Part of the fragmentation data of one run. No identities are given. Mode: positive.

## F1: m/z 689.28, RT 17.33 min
{399.59, 5}, {435.47, 8}, {452.38, 5}, {453.41, 11}, {470.32, 5}, {557.57, 9}, {571.60, 5}, {585.59, 6}, {611.58, 7}, {629.58, 100}, {644.46, 14}, {645.63, 25}, {670.45, 12}, {671.54, 21}

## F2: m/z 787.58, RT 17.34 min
{509.56, 7}, {551.63, 4}, {569.59, 60}, {623.70, 5}, {665.71, 2}, {683.56, 50}, {701.62, 6}, {725.59, 3}, {727.66, 22}, {743.59, 100}, {769.58, 11}

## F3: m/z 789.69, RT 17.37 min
{493.59, 3}, {553.62, 9}, {570.64, 3}, {571.60, 6}, {684.97, 4}, {685.75, 33}, {703.67, 3}, {727.74, 3}, {728.74, 2}, {729.68, 14}, {744.95, 12}, {745.65, 100}, {770.53, 7}, {771.59, 5}

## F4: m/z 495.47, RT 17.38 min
{201.20, 6}, {253.22, 5}, {293.32, 4}, {309.40, 4}, {333.44, 5}, {351.51, 4}, {363.37, 7}, {375.34, 5}, {381.33, 19}, {389.56, 4}, {399.53, 4}, {417.51, 41}, {435.45, 100}, {477.47, 17}

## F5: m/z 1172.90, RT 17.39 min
{569.56, 2}, {745.74, 5}, {769.70, 3}, {787.66, 42}, {788.73, 32}, {789.63, 100}, {790.63, 35}

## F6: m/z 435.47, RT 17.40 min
{253.26, 10}, {311.48, 9}, {319.38, 14}, {321.44, 13}, {333.31, 10}, {337.38, 23}, {347.48, 11}, {349.39, 13}, {361.48, 10}, {363.29, 15}, {365.43, 26}, {379.40, 17}, {407.57, 11}, {417.44, 100}

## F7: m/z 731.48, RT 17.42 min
{381.36, 19}, {417.47, 21}, {435.47, 41}, {453.57, 26}, {495.57, 36}, {617.49, 14}, {653.58, 24}, {670.80, 30}, {671.65, 100}, {672.58, 22}, {686.55, 65}, {687.64, 66}, {712.53, 32}, {713.59, 40}

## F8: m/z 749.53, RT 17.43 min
{399.52, 21}, {417.49, 39}, {434.65, 20}, {435.49, 66}, {452.51, 20}, {453.48, 38}, {617.48, 19}, {653.52, 29}, {670.35, 20}, {671.46, 100}, {688.52, 60}, {689.61, 90}, {730.63, 27}, {731.66, 74}

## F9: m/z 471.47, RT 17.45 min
{175.32, 13}, {212.97, 12}, {281.18, 100}, {299.06, 51}, {367.25, 51}, {377.64, 12}, {381.58, 26}, {385.34, 70}, {399.29, 16}, {401.67, 26}, {413.56, 13}, {435.46, 20}, {439.22, 14}, {453.49, 92}

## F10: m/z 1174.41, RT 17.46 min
{685.67, 2}, {745.72, 7}, {746.76, 4}, {747.75, 2}, {789.71, 100}, {790.59, 98}, {791.65, 27}

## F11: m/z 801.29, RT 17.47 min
{583.55, 37}, {585.58, 12}, {627.59, 12}, {643.56, 26}, {685.62, 31}, {697.60, 16}, {745.70, 100}, {746.66, 30}, {756.75, 16}, {757.63, 83}, {767.48, 23}, {778.77, 32}, {789.55, 90}, {790.58, 25}

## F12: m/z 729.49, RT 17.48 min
{397.36, 7}, {415.47, 11}, {433.38, 22}, {451.47, 23}, {475.52, 8}, {493.46, 19}, {511.48, 25}, {607.58, 9}, {625.67, 18}, {651.52, 26}, {669.50, 86}, {670.55, 5}, {685.55, 100}, {711.54, 93}

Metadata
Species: Actaea racemosa
Mass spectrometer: LTQ XL
Preparation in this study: Plant material and supplements extracted; some extracts fractionated by water-methanol steps; analysed by LC-MS/MS on an LTQ XL.
Material: seed extract
Study: Analysis of botanicals and botanical supplements by LC-MS/MS-based molecular networking: approaches for annotating plant metabolites and authentication
Repository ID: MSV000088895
